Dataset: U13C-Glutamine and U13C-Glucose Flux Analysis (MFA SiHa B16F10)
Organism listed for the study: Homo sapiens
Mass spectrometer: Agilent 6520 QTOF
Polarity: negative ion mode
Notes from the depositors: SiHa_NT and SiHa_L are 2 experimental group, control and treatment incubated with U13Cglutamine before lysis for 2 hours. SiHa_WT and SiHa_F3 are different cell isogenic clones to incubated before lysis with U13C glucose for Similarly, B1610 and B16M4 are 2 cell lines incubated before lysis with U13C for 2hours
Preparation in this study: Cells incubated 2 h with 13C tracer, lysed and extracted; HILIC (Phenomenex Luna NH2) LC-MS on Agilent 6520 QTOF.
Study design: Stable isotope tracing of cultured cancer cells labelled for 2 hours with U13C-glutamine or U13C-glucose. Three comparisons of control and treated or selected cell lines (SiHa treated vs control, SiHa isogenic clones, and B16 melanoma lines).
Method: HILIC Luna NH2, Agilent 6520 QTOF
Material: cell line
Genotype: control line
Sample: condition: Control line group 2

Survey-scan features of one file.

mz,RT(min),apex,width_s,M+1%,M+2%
117.016,16.08,5.8e3,14,-,-
118.015,16.08,3.6e3,19,-,-
134.019,16.10,5.6e3,19,-,-
617.111,16.11,4.0e3,22,64,-
611.091,16.13,6.3e3,22,-,-
613.098,16.13,4.1e3,21,-,-
612.094,16.15,5.4e3,21,-,-
614.101,16.16,4.0e3,21,-,-
619.119,16.16,3.5e3,23,-,-
606.074,16.18,6.0e3,22,-,-
576.085,16.25,8.6e3,21,47,-
578.091,16.25,4.6e3,20,-,-
425.080,16.28,8.9e3,17,36,-
306.076,16.28,8.8e3,78,-,-
571.068,16.28,6.8e3,21,30,26
427.085,16.28,6.4e3,16,-,-
428.090,16.28,3.7e3,19,-,-
579.093,16.28,3.0e3,18,-,-
333.091,16.31,3.1e3,9,-,-
216.981,16.33,6.5e3,13,11,10
118.942,16.38,7.5e3,16,-,-
265.148,16.38,5.3e3,60,-,-
252.914,16.40,1.1e4,9,14,20
174.947,16.40,4.0e3,7,-,-
334.863,16.40,3.0e3,19,-,-
274.893,16.41,4.1e3,20,-,-
330.889,16.41,3.0e3,11,-,-
348.904,16.43,3.7e3,10,22,-
288.949,16.45,7.1e3,13,17,18
194.906,16.45,6.5e3,15,-,-
96.962,16.45,3.3e3,11,-,-
263.005,16.48,7.9e3,24,13,-
265.042,16.50,4.6e3,21,-,-
208.935,16.55,3.5e3,42,-,-
286.912,16.60,5.3e3,41,-,-
165.019,16.63,3.4e3,15,-,-
121.030,16.73,3.0e3,21,-,-
233.924,16.78,3.4e3,39,-,-
310.902,16.85,4.5e3,42,-,-
613.150,16.91,4.1e3,24,-,-
292.892,16.93,8.2e3,61,-,-
615.155,16.93,3.5e3,23,-,-
232.924,16.95,2.1e4,44,-,-
611.144,16.96,4.4e3,23,55,-
614.153,16.96,3.0e3,22,-,-
208.934,17.10,3.2e3,13,13,-
544.189,17.15,1.0e4,9,29,-
234.917,17.15,6.3e3,17,-,-
312.893,17.15,3.5e3,13,-,-
457.157,17.16,1.4e4,10,25,5
174.949,17.20,1.4e4,26,-,-
351.860,17.33,3.3e3,54,-,-
274.882,17.35,8.4e3,52,-,-
177.895,17.36,6.3e3,34,-,-
178.894,17.38,3.4e3,25,-,-
194.906,17.40,2.3e5,35,-,-
195.906,17.40,3.6e4,35,-,-
176.895,17.40,3.4e4,34,-,-
350.860,17.40,1.2e4,48,-,-
134.895,17.40,3.7e3,19,-,-
272.883,17.41,5.7e4,44,22,-
116.929,17.41,4.7e4,27,-,-
196.905,17.41,1.9e4,34,11,-
192.910,17.43,1.3e4,41,-,-
138.911,17.43,3.0e3,17,13,-
117.929,17.48,6.0e3,27,-,-
159.892,17.48,5.7e3,38,-,-
310.990,17.48,3.3e3,34,-,-
114.932,17.48,3.1e3,31,-,-
176.980,17.48,2.9e3,88,-,-
270.887,17.53,4.2e3,59,-,-
195.033,18.08,1.5e4,23,-,-
191.020,18.10,3.7e4,20,19,-
111.009,18.10,3.1e3,21,-,-
193.027,18.11,2.4e4,20,-,-
194.030,18.11,1.6e4,20,-,-
196.036,18.11,1.2e4,20,-,-
197.039,18.13,3.8e3,26,10,-
440.132,18.66,1.9e4,21,26,5
138.939,18.90,3.0e3,219,-,-
426.022,19.01,3.6e3,23,19,-
132.936,19.25,3.6e3,258,-,-
270.883,19.28,3.7e3,236,-,-
302.052,19.31,1.7e4,21,19,-
320.062,19.33,3.1e4,21,17,17
240.051,19.33,4.3e3,22,24,-
324.076,19.35,3.3e3,23,-,-
304.058,19.38,3.1e3,23,-,-
323.072,19.40,2.9e3,22,-,-
210.917,19.46,4.7e3,231,-,-
1040.038,19.50,3.1e3,133,-,-
286.912,19.80,4.1e3,190,-,-
233.924,19.81,5.0e3,157,-,-
192.907,19.96,4.4e3,201,-,-
119.036,20.15,4.1e4,4,-,-
1040.037,20.15,1.2e4,4,30,-
965.998,20.15,5.5e3,4,-,-
982.998,20.15,3.2e3,4,-,-
980.016,20.21,2.8e5,4,21,4
119.036,20.21,4.9e4,4,7,-
805.984,20.21,3.1e4,4,16,3
1040.038,20.21,2.3e4,4,23,-
966.000,20.21,8.5e3,4,48,-
983.001,20.21,5.2e3,4,-,-
705.990,20.21,4.6e3,4,-,-
880.020,20.21,3.1e3,4,-,-
208.934,20.25,3.1e3,183,-,-
980.016,20.30,2.3e5,4,21,-
119.036,20.30,4.2e4,4,8,-
805.984,20.30,2.6e4,4,19,-
1040.037,20.30,1.9e4,4,30,-
965.997,20.30,6.8e3,4,-,-
983.002,20.30,3.9e3,5,-,-
487.978,20.31,4.2e3,21,41,-
505.987,20.43,9.3e3,25,20,12
306.076,20.45,8.8e3,292,-,-
980.016,20.46,3.8e5,4,21,4
119.036,20.46,7.7e4,4,9,-
805.984,20.46,4.4e4,4,16,-
1040.038,20.46,3.8e4,4,26,-
966.001,20.46,1.3e4,4,50,-
511.004,20.46,7.0e3,23,-,-
982.996,20.46,6.8e3,8,-,-
705.991,20.46,6.1e3,4,-,-
996.011,20.46,4.9e3,4,-,-
880.022,20.46,4.0e3,4,27,-
999.923,20.46,3.9e3,4,26,103
691.973,20.46,3.7e3,8,-,-
176.897,20.61,5.3e3,33,-,-
805.985,20.65,2.6e4,10,18,-
705.990,20.65,3.5e3,10,-,-
980.016,20.73,2.2e5,9,21,5
119.036,20.73,4.1e4,9,-,-
1040.038,20.73,2.2e4,8,28,6
965.998,20.73,7.4e3,8,51,11
980.015,20.83,2.8e5,4,22,5
119.035,20.83,5.2e4,4,7,-
805.983,20.83,3.5e4,4,17,-
1040.035,20.83,3.2e4,4,28,-
965.999,20.83,1.2e4,4,45,-
705.989,20.83,5.0e3,4,16,-
983.000,20.83,4.9e3,4,-,-
1001.920,20.83,3.7e3,4,21,-
691.972,20.83,2.9e3,7,-,-
980.017,20.95,6.1e5,4,22,4
119.036,20.95,1.3e5,3,-,-
1040.038,20.95,7.2e4,3,27,-
805.984,20.95,7.1e4,4,17,-
705.990,20.95,9.7e3,4,-,-
999.921,20.95,8.3e3,3,22,105
996.011,20.95,6.4e3,4,26,-
880.020,20.95,6.3e3,4,24,-
1030.011,20.95,4.1e3,5,-,-
966.000,20.96,5.4e4,3,35,7
955.972,20.96,4.9e4,3,21,34
982.995,20.96,1.7e4,3,-,-
255.232,20.96,3.1e3,4,-,-
176.899,21.00,4.6e3,8,-,-
176.898,21.21,5.2e3,7,-,-
176.896,21.23,4.7e3,20,21,-
980.017,21.38,7.1e5,4,21,4
119.036,21.38,1.4e5,4,7,-
1040.038,21.38,8.7e4,4,26,-
805.984,21.38,8.1e4,4,17,-
965.999,21.38,4.9e4,4,38,-
955.971,21.38,3.4e4,4,22,34
982.996,21.38,1.7e4,4,-,-
705.990,21.38,1.1e4,4,-,-
999.918,21.38,9.0e3,4,25,105
880.020,21.38,7.4e3,4,-,-
996.013,21.38,6.8e3,4,23,-
1030.011,21.38,4.6e3,5,-,-
210.917,21.50,3.7e3,96,-,-
980.018,21.81,7.4e5,4,22,4
119.036,21.81,1.5e5,4,6,-
1040.040,21.81,1.0e5,4,28,-
805.985,21.81,8.9e4,4,16,3
966.001,21.81,7.0e4,3,31,-
955.972,21.81,5.7e4,3,20,33
1001.919,21.81,1.2e4,4,-,-
999.922,21.81,1.1e4,4,-,-
705.991,21.81,1.1e4,4,-,-
880.023,21.81,7.3e3,4,22,-
996.012,21.81,7.0e3,4,-,-
691.975,21.81,6.2e3,5,-,-
1030.015,21.81,4.8e3,6,-,-
983.996,21.81,4.3e3,9,-,-
958.973,21.81,3.5e3,6,-,-
980.018,21.93,8.5e5,4,22,4
119.036,21.93,1.6e5,4,6,-
1040.039,21.93,1.2e5,4,26,-
805.985,21.93,1.0e5,4,17,-
966.000,21.93,5.7e4,4,34,-
955.972,21.93,4.0e4,4,19,32
982.997,21.93,2.1e4,4,-,-
705.990,21.93,1.2e4,4,-,-
999.920,21.93,1.2e4,5,20,106
691.975,21.93,8.4e3,6,-,-
880.023,21.93,8.0e3,4,19,-
996.012,21.93,7.4e3,4,28,-
1030.014,21.93,5.6e3,4,-,-
196.906,22.33,3.5e3,116,-,-
805.985,22.90,3.4e4,3,18,-
880.023,22.90,3.7e3,4,-,-
413.858,22.90,3.6e3,127,-,-
980.018,22.91,3.1e5,3,21,4
119.036,22.91,5.5e4,3,6,-
1040.039,22.91,3.2e4,3,26,-
966.002,22.91,1.3e4,3,40,-
983.003,22.91,5.5e3,3,-,-
705.991,22.91,4.4e3,5,-,-
999.922,22.91,4.0e3,5,22,104
996.013,22.91,3.7e3,5,30,-
176.895,22.91,3.3e3,41,-,-
194.911,23.11,1.7e4,97,-,-
501.839,23.16,2.9e3,292,-,-
413.863,23.40,3.5e3,8,-,-
119.036,23.41,3.1e4,4,6,-
805.985,23.41,1.7e4,6,24,-
1040.037,23.41,1.3e4,4,30,-
966.001,23.41,5.5e3,4,41,-
983.002,23.41,3.0e3,7,-,-
682.790,23.45,3.1e3,265,-,-
499.842,23.51,3.5e3,291,-,-
441.872,23.53,3.8e3,284,-,-
413.860,23.55,3.8e3,8,-,-
519.849,23.60,5.3e3,299,-,-
517.852,23.81,6.2e3,291,-,-
458.830,23.83,4.3e3,328,-,-
656.792,23.85,4.7e3,303,-,-
440.872,23.90,1.1e4,304,-,-
312.899,23.90,3.3e3,255,-,-
195.908,23.90,3.1e3,48,-,-
500.839,23.95,7.1e3,292,-,-
380.905,24.08,3.6e3,301,33,23
578.816,24.13,1.2e4,300,-,-
457.832,24.21,5.6e3,332,-,-
579.816,24.23,5.8e3,298,-,-
413.861,24.25,3.9e3,41,-,-
194.937,24.41,8.4e3,7,-,-
397.865,24.51,1.7e4,341,-,-
577.819,24.51,5.5e3,301,-,-
258.921,24.55,1.6e4,353,-,-
520.847,24.55,3.8e3,301,-,-
475.842,24.56,1.5e4,342,-,-
395.868,24.56,1.4e4,343,-,-
196.906,24.56,3.3e3,161,-,-
439.876,24.60,5.1e3,294,-,-
413.858,24.60,4.0e3,13,-,-
596.816,24.61,3.2e3,257,-,-
399.864,24.61,3.2e3,125,-,-
311.902,24.61,3.1e3,329,-,-
318.888,24.65,5.1e3,316,-,-
638.783,24.65,4.3e3,293,-,-
518.849,24.66,1.3e4,301,-,-
413.861,24.68,4.1e3,71,-,-
259.921,24.70,3.1e3,265,-,-
194.936,24.71,8.0e3,24,-,-
398.863,24.73,1.3e4,348,-,-
186.973,24.98,3.0e3,164,-,-
194.907,25.01,1.2e4,106,-,-
1040.038,25.03,7.7e3,6,-,-
473.845,25.11,1.0e4,338,-,-
456.832,25.20,1.4e4,339,-,-
455.835,25.20,3.7e3,328,-,-
580.814,25.23,4.1e3,299,-,-
552.818,25.33,5.5e3,337,-,-
116.961,25.51,3.1e3,7,-,-
980.018,25.55,5.7e5,4,22,4
119.036,25.55,1.2e5,4,7,-
1040.039,25.55,7.3e4,4,25,-
805.986,25.55,6.7e4,4,17,3
966.000,25.55,6.3e4,4,30,-
982.996,25.55,1.6e4,4,-,-
705.991,25.55,1.1e4,4,12,-
999.920,25.55,9.7e3,4,22,87
880.021,25.55,5.9e3,4,-,-
996.012,25.55,5.2e3,5,17,-
691.975,25.55,5.0e3,4,-,-
1030.008,25.55,3.7e3,6,-,-
955.972,25.56,1.1e5,3,19,33
255.232,25.56,4.5e3,7,-,-
194.935,25.61,8.0e3,41,-,-
234.922,25.61,5.6e3,490,-,-
980.017,25.70,1.1e6,3,22,4
1040.039,25.70,2.2e5,3,25,5
119.036,25.70,2.0e5,3,7,-
805.985,25.70,1.5e5,3,16,3
982.995,25.70,3.5e4,3,-,-
999.920,25.70,2.2e4,3,21,93
705.990,25.70,1.8e4,3,-,-
261.061,25.70,1.0e4,5,-,-
691.974,25.70,1.0e4,3,-,-
880.022,25.70,9.4e3,4,23,-
996.010,25.70,8.2e3,4,27,-
1030.011,25.70,7.1e3,3,-,-
1033.988,25.70,4.6e3,5,-,-
955.973,25.71,2.9e5,3,19,34
966.001,25.71,1.5e5,3,28,5
1176.235,25.71,2.8e4,3,-,-
283.263,25.71,3.9e3,6,-,-
535.809,25.75,7.1e3,342,-,-
594.776,25.85,4.1e3,331,-,-
536.807,25.86,5.6e3,350,-,-
399.862,25.86,3.1e3,75,-,-
980.018,25.98,3.3e5,4,22,4
119.036,25.98,8.0e4,4,7,-
955.972,25.98,7.3e4,4,18,35
966.002,25.98,5.1e4,4,29,-
1040.039,25.98,4.8e4,4,25,-
805.986,25.98,4.6e4,4,16,-
982.998,25.98,1.1e4,4,21,-
999.922,25.98,8.1e3,4,20,99
705.991,25.98,6.1e3,4,-,-
691.975,25.98,3.5e3,5,-,-
413.860,26.00,4.0e3,14,-,-
477.840,26.01,3.2e3,327,-,-
194.913,26.05,1.1e4,10,-,-
980.019,26.10,3.7e5,4,21,4
955.973,26.10,1.1e5,4,18,32
119.036,26.10,1.0e5,4,6,-
966.002,26.10,7.4e4,3,27,-
805.986,26.10,5.5e4,4,16,2
1040.041,26.10,5.5e4,4,26,6
982.997,26.10,1.5e4,4,18,-
1001.918,26.10,9.2e3,4,17,-
999.922,26.10,7.9e3,4,19,-
705.991,26.10,7.7e3,4,13,-
880.022,26.10,4.6e3,7,-,-
691.975,26.10,3.5e3,4,-,-
612.786,26.10,3.1e3,127,-,-
255.235,26.10,3.0e3,7,-,-
415.874,26.16,4.4e3,339,-,-
534.809,26.33,1.6e4,351,-,-
980.016,26.38,5.2e5,4,21,4
119.036,26.38,8.9e4,4,8,-
1040.037,26.38,6.3e4,4,28,6
805.984,26.38,6.1e4,4,18,-
966.000,26.38,4.5e4,4,30,8
955.972,26.38,4.1e4,4,20,33
982.998,26.38,1.2e4,5,-,-
999.918,26.38,8.5e3,4,21,96
705.989,26.38,7.8e3,5,-,-
996.008,26.38,5.1e3,10,-,-
880.018,26.38,5.0e3,6,31,-
691.975,26.38,3.4e3,4,-,-
1030.010,26.38,3.1e3,6,-,-
533.812,26.46,4.3e3,333,-,-
194.908,26.51,1.2e4,7,17,-
156.946,26.53,7.7e3,438,-,-
414.874,26.55,1.4e4,338,-,-
416.873,26.55,3.6e3,320,-,-
259.921,26.58,2.9e3,27,-,-
474.842,26.60,4.0e4,343,-,-
337.898,26.61,1.9e4,327,-,-
172.958,26.63,1.3e5,555,-,-
136.937,26.63,2.1e4,445,-,-
335.902,26.63,1.9e4,318,-,-
476.840,26.63,1.2e4,331,-,-
396.865,26.65,5.5e4,346,-,-
257.925,26.65,4.1e3,325,-,-
154.947,26.66,8.6e4,539,-,-
174.956,26.68,1.2e4,508,-,-
338.897,26.70,1.4e4,318,-,-
194.911,26.70,1.2e4,21,-,-
312.899,26.70,3.9e3,129,-,-
336.899,26.71,7.8e4,323,-,-
413.859,26.71,4.1e3,36,-,-
214.914,26.75,3.3e3,197,-,-
430.835,26.76,5.2e3,405,-,-
412.825,26.78,9.8e3,358,-,-
311.901,26.78,3.9e3,107,-,-
490.802,26.78,3.6e3,392,-,-
372.866,26.78,3.4e3,195,-,-
294.889,26.81,7.4e3,292,-,-
234.923,26.81,5.9e3,51,-,-
955.973,26.85,2.8e5,3,19,32
966.001,26.85,1.8e5,3,26,5
119.036,26.85,1.7e5,3,8,-
1040.039,26.85,1.3e5,3,25,-
805.985,26.85,1.1e5,3,17,-
982.994,26.85,3.0e4,4,-,-
1176.235,26.85,2.3e4,3,-,-
999.920,26.85,2.0e4,5,19,89
705.992,26.85,1.4e4,5,-,-
261.061,26.85,9.0e3,3,-,-
691.974,26.85,7.1e3,5,-,-
1033.987,26.85,4.1e3,3,-,-
1031.978,26.85,3.5e3,3,-,-
352.858,26.86,1.2e4,386,30,25
255.232,26.86,4.2e3,11,-,-
196.905,26.86,3.4e3,36,-,-
370.868,26.88,1.4e4,267,25,-
293.891,26.88,9.1e3,239,-,-
292.891,26.90,4.2e4,375,-,-
232.925,26.90,4.1e4,557,-,-
310.902,26.90,1.7e4,299,-,-
233.924,26.90,6.9e3,313,-,-
173.958,26.91,1.5e4,430,-,-
980.019,26.95,7.0e5,4,21,4
